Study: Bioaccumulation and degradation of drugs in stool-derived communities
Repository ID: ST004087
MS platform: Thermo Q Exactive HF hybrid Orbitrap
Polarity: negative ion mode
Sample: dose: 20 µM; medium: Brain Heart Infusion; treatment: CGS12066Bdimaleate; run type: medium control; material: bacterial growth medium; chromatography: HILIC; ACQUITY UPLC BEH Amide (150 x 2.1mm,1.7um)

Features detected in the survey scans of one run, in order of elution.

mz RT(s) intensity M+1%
337.030 25 2.4e5 -
193.098 25 2.4e5 -
237.035 25 2.1e5 -
367.231 25 2.0e5 -
271.022 25 2.0e5 -
319.039 25 2.0e5 -
269.042 25 1.8e5 -
253.011 25 1.5e5 -
395.035 25 1.5e5 -
303.028 25 1.5e5 -
257.005 25 1.4e5 -
160.040 25 1.3e5 -
369.036 25 1.3e5 -
301.048 25 1.3e5 -
164.035 25 1.3e6 -
149.024 25 1.2e6 -
144.991 25 1.1e6 -
277.184 25 1.1e6 11
123.008 25 1.0e6 -
226.018 25 9.4e5 -
186.040 25 9.1e5 -
174.056 25 8.4e5 -
217.017 25 8.3e5 -
79.956 25 7.9e5 -
214.108 25 7.8e5 -
299.161 25 7.4e5 -
291.200 25 7.4e5 -
215.038 25 7.3e5 -
223.020 25 7.1e5 -
172.080 25 7.0e5 -
176.997 25 6.9e5 -
135.970 25 6.7e5 -
209.004 25 6.7e5 -
172.991 25 6.3e5 -
201.022 25 6.2e5 -
153.019 25 5.8e5 -
459.280 25 5.5e5 -
191.013 25 5.5e5 -
249.153 25 5.3e5 -
249.985 25 5.1e5 -
305.216 25 5.0e5 -
214.145 25 4.7e5 -
92.995 25 4.7e5 -
205.029 25 4.2e5 -
128.996 25 4.0e5 -
262.145 25 3.9e5 -
109.029 25 3.8e5 -
397.028 25 3.6e5 -
188.002 25 3.0e5 -
219.008 25 3.0e5 -
239.015 25 2.9e5 -
207.008 25 2.8e5 -
178.050 25 2.7e5 -
251.015 25 2.6e5 -
173.093 25 2.5e5 -
141.016 25 2.5e5 -
333.018 25 2.4e5 -
299.016 25 2.4e5 -
382.199 25 2.3e5 -
311.169 25 2.2e5 -
363.029 25 2.1e5 -
236.999 25 2.0e5 -
315.028 25 2.0e5 -
386.173 25 2.0e5 -
173.023 25 2.0e5 -
301.012 25 2.0e5 -
331.023 25 1.9e5 -
226.995 25 1.9e5 -
240.124 25 1.9e5 -
248.960 25 1.8e5 -
267.010 25 1.8e5 -
221.024 25 1.8e5 -
175.002 25 1.7e5 -
171.007 25 1.7e5 -
349.013 25 1.7e5 -
340.167 25 1.6e5 -
202.050 25 1.6e5 -
204.993 25 1.6e5 -
253.030 25 1.6e5 -
182.007 25 1.6e5 -
269.006 25 1.5e5 -
313.032 25 1.5e5 -
281.026 25 1.5e5 -
165.066 25 1.4e5 -
135.006 25 1.4e5 -
145.007 25 1.4e5 -
200.998 25 1.4e5 -
201.028 25 1.3e5 -
217.012 25 1.3e5 -
427.041 25 1.3e5 -
152.996 25 1.3e5 -
229.098 26 1.5e6 18
153.022 26 9.6e5 -
235.926 26 8.9e5 -
183.848 26 7.9e5 -
191.019 26 7.7e5 -
428.187 26 7.1e5 -
185.845 26 5.6e5 -
354.240 26 4.3e5 -
299.919 26 3.9e5 -
266.964 26 3.9e5 -
239.997 26 3.6e5 -
230.013 26 3.6e5 -
230.946 26 3.4e5 -
165.019 26 3.4e5 -
132.029 26 3.2e5 -
309.044 26 3.1e5 -
96.959 26 3.0e5 -
329.234 26 2.9e5 -
212.002 26 2.7e5 -
252.948 26 2.6e5 -
293.049 26 2.3e5 -
336.859 26 2.2e5 -
188.071 26 2.2e5 -
179.002 26 2.0e5 -
319.231 26 2.0e5 -
325.185 26 1.7e5 -
176.071 26 1.5e5 -
189.931 26 1.4e5 -
214.049 26 1.3e5 -
299.198 26 1.3e5 -
162.055 26 8.6e5 -
175.061 26 6.5e5 -
167.046 26 2.5e5 -
80.964 26 1.8e5 -
136.909 26 1.6e5 -
75.008 26 1.4e5 -
142.995 26 1.4e5 -
181.098 27 1.4e6 13
160.841 27 1.2e6 -
162.838 27 1.2e6 -
94.994 27 9.3e5 -
128.948 27 7.6e5 -
213.070 27 7.2e5 -
189.858 27 6.1e5 -
130.943 27 5.4e5 -
173.926 27 3.2e5 -
129.019 27 3.0e5 -
151.051 27 2.5e5 -
139.006 27 2.0e5 -
248.922 27 1.6e5 -
377.086 27 1.6e5 -
214.880 27 1.5e5 -
404.105 27 1.4e5 -
187.861 27 8.3e5 -
242.013 27 6.3e5 -
255.822 27 3.8e5 -
146.965 27 3.6e5 -
164.836 27 3.5e5 -
257.819 27 3.4e5 -
180.899 27 3.1e5 -
256.130 27 2.4e5 -
215.033 27 2.3e5 -
229.937 27 1.9e5 -
128.959 27 1.8e5 -
99.925 27 1.5e5 -
134.865 27 1.3e5 -
239.868 28 2.6e5 -
197.808 28 2.5e5 -
167.931 28 2.4e5 -
195.810 28 2.0e5 -
240.911 28 2.0e5 -
241.865 28 1.8e5 -
242.873 28 1.7e5 -
159.011 28 1.7e5 -
204.027 28 1.6e5 -
102.956 28 1.5e5 -
252.997 28 1.3e6 -
255.932 28 7.7e5 -
204.899 28 5.8e5 -
231.014 28 5.8e5 -
214.928 28 5.4e5 -
199.981 28 5.2e5 -
220.947 28 4.3e5 -
277.842 28 2.8e5 -
240.876 28 2.1e5 -
206.896 28 1.9e5 -
222.944 28 1.6e5 -
119.946 28 1.5e5 -
231.089 28 1.1e6 16
116.928 28 1.1e6 -
214.087 28 8.8e5 17
222.113 28 4.3e5 -
256.192 28 2.8e5 -
140.985 28 2.8e5 -
148.043 28 2.8e5 -
168.066 28 2.1e5 -
99.044 28 1.5e5 -
208.098 29 8.7e5 11
173.081 29 8.7e5 -
172.080 29 7.4e5 -
89.024 29 7.3e5 -
184.134 29 6.5e5 -
255.129 29 6.0e5 -
214.072 29 3.7e5 -
194.082 29 3.3e5 -
152.071 29 2.4e5 -
274.109 29 1.6e5 -
85.029 29 1.4e5 -
214.108 29 1.6e6 12
